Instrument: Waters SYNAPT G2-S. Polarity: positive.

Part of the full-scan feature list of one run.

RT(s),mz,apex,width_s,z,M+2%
845,362.358,4.1e2,64,-,-
845,514.372,3.4e2,45,-,-
847,493.896,4.6e2,14,-,-
847,392.041,4.0e2,23,-,-
849,243.531,6.7e2,15,-,-
849,257.237,4.4e2,21,-,-
849,77.005,3.7e2,165,-,-
849,300.276,3.6e2,57,-,-
849,366.191,3.4e2,19,-,-
850,299.167,7.2e2,13,-,-
850,300.575,4.8e2,32,-,-
850,330.278,4.2e2,31,-,-
850,416.355,3.7e2,12,-,-
850,382.183,3.2e2,18,-,-
850,415.681,6.6e2,30,-,-
850,286.226,4.6e2,25,-,-
850,453.298,4.0e2,15,-,-
850,179.050,3.4e2,8,-,-
850,315.253,3.3e2,8,-,-
850,366.293,3.2e2,21,-,-
851,315.595,5.4e2,12,-,-
851,325.182,5.0e2,34,-,-
851,270.699,4.7e2,13,-,-
851,429.689,3.8e2,10,-,-
851,205.083,3.8e2,87,-,-
853,419.829,4.0e2,38,-,-
853,199.186,3.2e2,41,-,-
857,314.919,5.6e2,12,-,-
857,256.675,4.3e2,67,-,-
857,415.344,4.2e2,26,-,-
857,409.234,3.2e2,23,-,-
859,161.049,6.4e2,10,-,-
859,232.545,5.7e2,22,-,-
859,263.048,5.0e2,13,-,-
859,385.288,3.5e2,15,-,-
859,411.099,3.2e2,14,-,-
861,493.907,6.8e2,15,-,-
862,312.230,6.9e2,27,-,-
862,177.070,4.0e2,30,-,-
862,337.610,4.0e2,34,-,-
862,301.586,3.9e2,11,-,-
862,430.372,3.7e2,11,-,-
863,426.257,6.6e2,59,-,-
863,314.922,4.6e2,14,-,-
863,333.325,3.9e2,23,-,-
863,265.034,3.5e2,7,-,-
863,251.067,3.3e2,13,-,-
863,272.557,5.3e2,74,-,-
863,246.245,4.6e2,20,-,-
863,320.227,3.9e2,49,-,-
863,406.306,3.7e2,13,-,-
863,381.125,3.5e2,67,-,-
863,413.057,3.5e2,65,-,-
866,319.318,4.9e2,24,-,-
866,267.765,4.3e2,21,-,-
866,334.762,3.3e2,17,-,-
868,279.710,7.3e2,15,-,-
868,469.298,5.1e2,29,-,-
868,344.628,4.4e2,16,-,-
870,428.288,4.7e2,18,-,-
870,384.788,4.2e2,18,-,-
870,450.856,3.6e2,13,-,-
872,405.398,3.6e2,10,-,-
872,251.697,3.5e2,46,-,-
873,363.266,3.8e2,26,-,-
873,280.895,3.5e2,12,-,-
873,375.062,3.5e2,31,-,-
873,348.182,3.4e2,21,-,-
875,257.877,6.7e2,8,-,-
875,239.014,5.3e2,66,-,-
875,323.171,5.2e2,48,-,-
875,344.622,4.9e2,38,-,-
875,164.659,4.1e2,44,-,-
875,178.057,5.5e2,13,-,-
875,338.078,5.4e2,19,-,-
875,450.355,5.2e2,16,-,-
875,398.311,4.2e2,57,-,-
875,227.659,3.9e2,81,-,-
875,377.796,3.9e2,78,-,-
875,429.693,3.8e2,11,-,-
875,332.151,3.6e2,34,-,-
876,472.890,5.4e2,19,-,-
876,280.111,5.1e2,56,-,-
879,269.189,6.3e2,34,-,-
879,218.644,5.7e2,13,-,-
879,414.673,3.6e2,13,-,-
881,300.164,6.3e2,57,-,-
881,314.917,5.1e2,30,-,-
881,214.085,4.9e2,40,-,-
881,493.393,4.2e2,61,-,-
881,343.202,3.3e2,22,-,-
883,471.874,4.1e2,31,-,-
884,334.756,7.0e2,8,2,-
884,251.031,5.1e2,34,-,-
884,286.228,3.7e2,16,-,-
884,142.036,3.4e2,22,-,-
884,323.935,3.4e2,27,-,-
886,121.029,4.2e2,45,-,-
886,338.075,4.0e2,12,-,-
886,430.369,3.7e2,13,-,-
888,300.574,5.2e2,10,-,-
888,298.140,4.7e2,27,-,-
888,194.690,3.6e2,8,-,-
888,415.347,5.5e2,12,3,-
888,471.329,4.8e2,77,-,-
888,294.567,4.4e2,12,-,-
888,469.295,4.1e2,73,-,-
888,86.060,3.6e2,18,-,-
888,345.210,3.6e2,15,-,-
888,321.136,3.4e2,52,-,-
889,430.032,5.4e2,16,-,-
892,467.283,3.5e2,14,-,-
894,252.201,4.1e2,13,-,-
895,450.354,5.9e2,23,-,-
895,258.189,3.7e2,37,-,-
897,286.904,7.3e2,13,3,-
897,233.238,7.0e2,39,-,-
897,252.020,6.7e2,20,-,-
897,428.293,5.5e2,18,-,-
897,472.890,4.5e2,17,-,-
897,205.030,3.6e2,30,-,-
897,363.264,3.4e2,22,-,-
897,219.080,3.4e2,40,-,-
899,429.103,6.7e2,47,-,-
899,415.688,4.6e2,30,-,-
899,407.217,3.9e2,28,-,-
900,408.244,4.0e2,4,-,-
900,151.019,3.4e2,21,-,-
900,142.036,3.2e2,11,-,-
901,334.758,5.1e2,32,-,-
901,230.668,3.9e2,3,-,-
901,342.940,3.8e2,17,-,-
901,372.309,5.7e2,6,-,-
901,358.633,4.3e2,16,-,-
901,347.164,4.2e2,9,-,-
901,386.650,4.0e2,15,-,-
901,321.733,4.0e2,14,-,-
901,218.644,3.9e2,51,-,-
901,441.073,3.9e2,22,-,-
901,348.043,3.3e2,19,-,-
901,343.618,3.2e2,4,-,-
902,471.875,4.4e2,41,-,-
902,373.317,3.8e2,38,-,-
903,263.050,6.7e2,56,-,-
903,366.191,4.2e2,20,-,-
903,300.904,3.4e2,12,-,-
905,178.055,5.5e2,32,-,-
905,444.382,3.6e2,13,-,-
905,243.533,3.6e2,11,-,-
907,343.614,6.6e2,27,-,-
907,424.023,4.4e2,14,-,-
907,391.221,3.5e2,38,-,-
909,337.607,3.8e2,12,-,-
909,387.663,3.4e2,8,-,-
911,251.066,4.1e2,26,-,-
911,409.230,3.3e2,23,-,-
911,394.073,3.2e2,56,-,-
913,196.141,5.0e2,116,-,-
913,393.075,4.5e2,12,-,-
913,298.707,3.7e2,26,-,-
914,429.060,5.8e2,35,-,-
914,142.033,3.4e2,13,-,-
914,243.530,3.4e2,34,-,-
915,415.345,6.6e2,18,-,-
915,124.022,6.4e2,20,-,-
915,387.309,5.6e2,18,-,-
915,302.295,5.5e2,13,-,-
915,154.975,5.0e2,4,-,-
915,280.112,4.7e2,27,-,-
915,408.247,4.5e2,17,-,-
915,451.057,4.0e2,127,-,-
915,343.253,3.9e2,43,-,-
915,266.548,3.9e2,9,-,-
915,116.020,3.3e2,25,-,-
915,426.260,7.0e2,13,-,-
915,429.692,6.2e2,7,-,-
915,279.709,5.8e2,20,-,-
915,451.369,5.6e2,16,-,-
915,132.016,5.2e2,21,-,-
915,375.063,4.2e2,19,-,-
915,411.086,4.1e2,14,-,-
915,362.357,3.6e2,29,-,-
915,386.654,3.4e2,30,-,-
915,301.230,5.7e2,34,-,-
915,364.774,5.1e2,32,-,-
915,373.319,4.2e2,13,-,-
915,413.057,3.9e2,26,-,-
915,106.978,3.8e2,25,-,-
915,444.038,3.8e2,17,-,-
915,267.767,3.7e2,13,-,-
915,227.659,3.4e2,9,-,-
915,458.727,3.2e2,13,-,-
916,286.904,7.2e2,39,-,-
916,415.692,6.0e2,13,-,-
916,256.956,6.0e2,56,-,-
916,411.080,4.2e2,8,-,-
919,257.126,6.9e2,32,-,-
919,372.303,3.7e2,12,-,-
921,217.044,4.8e2,53,-,-
921,79.984,4.4e2,14,-,-
921,111.025,3.4e2,59,-,-
922,214.998,7.0e2,89,-,-
922,214.086,6.1e2,14,-,-
922,133.010,4.8e2,10,-,-
922,246.245,4.1e2,10,-,-
922,188.129,3.6e2,17,-,-
922,406.232,3.2e2,10,-,-
924,209.148,6.2e2,13,-,-
924,282.145,4.4e2,37,-,-
924,266.990,3.8e2,20,-,-
924,371.969,3.2e2,12,-,-
926,399.317,4.8e2,15,-,-
926,212.982,3.4e2,14,-,-
926,300.164,3.4e2,22,-,-
927,202.084,5.6e2,12,-,-
927,177.071,3.4e2,54,-,-
927,333.323,3.2e2,26,-,-
928,429.055,6.3e2,35,-,-
928,293.040,4.6e2,13,-,-
928,333.102,4.3e2,4,-,-
928,387.314,6.8e2,4,-,-
928,233.076,6.0e2,7,-,-
928,233.238,5.8e2,34,-,-
928,401.676,5.3e2,16,3,-
928,265.993,4.5e2,23,-,-
928,409.232,3.5e2,7,-,-
928,348.181,4.8e2,18,-,-
928,467.283,4.3e2,22,-,-
928,320.227,4.0e2,22,-,-
928,338.087,3.9e2,24,-,-
928,377.795,3.6e2,4,-,-
928,494.409,3.4e2,10,-,-
928,325.182,3.4e2,5,-,-
928,286.228,3.4e2,13,-,-
928,453.304,4.4e2,27,-,-
929,145.029,6.2e2,5,-,-
929,429.847,6.0e2,7,-,-
929,142.036,4.8e2,35,-,-
929,259.254,4.2e2,27,-,-
929,415.683,3.9e2,11,-,-
929,368.171,3.8e2,36,-,-
932,251.032,5.0e2,35,-,-
932,239.015,4.6e2,16,-,-
932,192.071,4.2e2,16,-,-
932,249.177,4.0e2,6,-,-
932,223.542,3.3e2,9,-,-
932,429.690,3.3e2,9,-,-
933,413.061,4.8e2,14,-,-
933,339.163,3.6e2,19,-,-
934,408.834,3.9e2,17,-,-
934,406.307,3.3e2,18,-,-
936,363.267,3.7e2,21,-,-
937,411.095,7.1e2,13,-,-
937,319.318,4.1e2,23,-,-
937,442.032,4.0e2,17,-,-
937,356.277,3.9e2,21,-,-
937,89.005,3.9e2,10,-,-
937,140.964,3.4e2,30,-,-
938,295.121,6.0e2,60,-,-
938,385.792,5.9e2,9,2,-
938,278.195,5.8e2,9,-,-
938,441.074,4.0e2,62,-,-
938,317.076,3.7e2,21,-,-
939,118.001,5.1e2,26,-,-
939,214.085,4.6e2,18,-,-
939,266.549,3.5e2,14,-,-
941,450.866,7.1e2,9,-,-
941,314.920,5.0e2,3,-,-
941,428.836,4.3e2,17,-,-
941,308.157,3.5e2,13,-,-
941,154.977,3.4e2,7,-,-
941,315.602,7.0e2,5,-,-
941,372.647,5.9e2,18,-,-
941,257.878,5.1e2,10,-,-
941,450.350,4.0e2,10,-,-
941,423.067,3.9e2,13,-,-
941,292.218,3.2e2,11,-,-
941,343.254,5.1e2,13,-,-
941,372.653,5.0e2,17,-,-
941,269.104,4.8e2,10,-,-
941,219.080,3.9e2,41,-,-
941,351.099,3.7e2,5,-,-
942,301.234,5.1e2,9,-,-
942,424.024,4.4e2,8,-,-
942,300.165,4.1e2,11,-,-
942,343.948,4.1e2,12,-,-
942,329.599,4.0e2,27,-,-
944,389.206,6.5e2,19,-,-
944,391.222,3.9e2,13,-,-
944,325.182,3.9e2,8,-,-
944,280.112,3.5e2,16,-,-
945,239.017,6.3e2,7,-,-
945,132.017,6.1e2,21,-,-
945,192.069,3.9e2,14,-,-
945,272.560,3.7e2,17,-,-
945,392.043,3.3e2,36,-,-
948,340.173,4.6e2,7,-,-
948,279.715,4.3e2,5,-,-
948,249.179,3.9e2,29,-,-
949,243.530,4.8e2,30,-,-
949,308.153,3.8e2,32,-,-
949,365.791,4.8e2,13,-,-
949,307.157,3.4e2,11,-,-
949,411.081,4.5e2,21,-,-
949,333.749,4.4e2,25,-,-
951,407.309,5.0e2,4,-,-
951,251.032,4.2e2,3,-,-
951,178.054,3.7e2,4,-,-
951,217.661,4.5e2,10,-,-
951,348.179,4.1e2,4,-,-
951,341.745,3.2e2,14,-,-
951,386.293,6.6e2,10,-,-
951,197.125,5.0e2,12,-,-
951,298.141,4.9e2,15,-,-
951,171.156,4.0e2,22,-,-
951,263.055,3.8e2,5,-,-
951,413.058,3.6e2,28,-,-
951,406.231,3.3e2,6,-,-
952,442.035,5.3e2,13,-,-
952,407.315,5.3e2,8,-,-
952,424.242,5.0e2,10,-,-
952,384.787,3.7e2,16,-,-
953,322.748,4.4e2,2,-,-
953,329.947,4.3e2,5,-,-
953,230.176,3.2e2,10,-,-
953,255.027,6.8e2,22,-,-
953,550.604,5.7e2,18,-,-
953,271.031,5.4e2,15,-,-
953,257.124,7.3e2,21,-,-
953,233.045,6.7e2,22,-,-
953,150.024,5.8e2,8,-,-
953,291.719,4.8e2,13,-,-
953,426.257,4.5e2,38,-,-
953,351.098,4.1e2,5,-,-
953,220.009,3.3e2,8,-,-
953,469.297,3.3e2,8,-,-
953,449.179,3.2e2,18,-,-
954,411.047,3.3e2,27,-,-
954,161.023,3.2e2,10,-,-
957,366.210,3.4e2,12,-,-
959,257.127,5.4e2,10,-,-
959,214.537,4.4e2,9,-,-
959,325.184,3.9e2,19,-,-
959,269.691,3.6e2,3,-,-
961,428.057,4.9e2,8,-,-
961,265.993,3.6e2,5,-,-
961,223.541,4.6e2,15,-,-
961,322.752,4.2e2,7,-,-
961,173.173,3.5e2,12,-,-
961,338.089,3.3e2,16,-,-
962,345.209,3.4e2,9,-,-
962,300.577,4.6e2,4,-,-
962,364.279,3.3e2,3,-,-
962,368.171,3.3e2,9,-,-
963,237.051,7.3e2,5,-,-
963,179.115,6.3e2,6,-,-
963,130.132,6.0e2,9,-,-
963,407.216,4.4e2,28,-,-
963,269.188,3.9e2,13,-,-
963,134.025,3.8e2,20,-,-
963,217.661,3.8e2,13,-,-
963,313.236,3.5e2,13,-,-
963,192.071,4.1e2,11,-,-
963,355.269,3.4e2,5,-,-
964,323.170,4.9e2,6,-,-
964,269.043,3.4e2,5,-,-
964,256.674,3.4e2,13,-,-
964,178.055,5.5e2,26,-,-
964,214.197,3.3e2,13,-,-
966,377.207,6.5e2,23,-,-
966,118.002,3.7e2,5,-,-
966,429.058,3.6e2,18,-,-
966,364.272,6.2e2,6,-,-
966,445.073,3.7e2,13,-,-
966,299.153,5.0e2,14,-,-
966,385.251,4.5e2,22,-,-
966,441.070,3.9e2,7,-,-
966,424.244,3.6e2,8,-,-
966,333.750,3.5e2,21,2,-
967,410.051,5.8e2,15,-,-
967,350.098,5.6e2,1,-,-
967,239.553,4.3e2,9,-,-
967,250.075,3.3e2,8,-,-
967,111.090,3.2e2,23,-,-
967,353.095,5.6e2,32,-,-
967,290.710,4.8e2,8,-,-
967,342.209,4.4e2,15,-,-
967,322.246,4.3e2,11,-,-
967,86.060,4.3e2,6,-,-
967,280.111,3.7e2,10,-,-
967,389.207,6.1e2,36,1,-
967,214.085,6.0e2,14,-,-
967,312.229,4.8e2,7,-,-
967,236.171,4.7e2,12,-,-
967,214.537,4.1e2,7,-,-
967,321.735,3.5e2,6,-,-
967,382.184,3.3e2,7,-,-
967,120.010,3.3e2,15,-,-
970,117.999,5.3e2,8,-,-
970,411.083,5.3e2,11,-,-
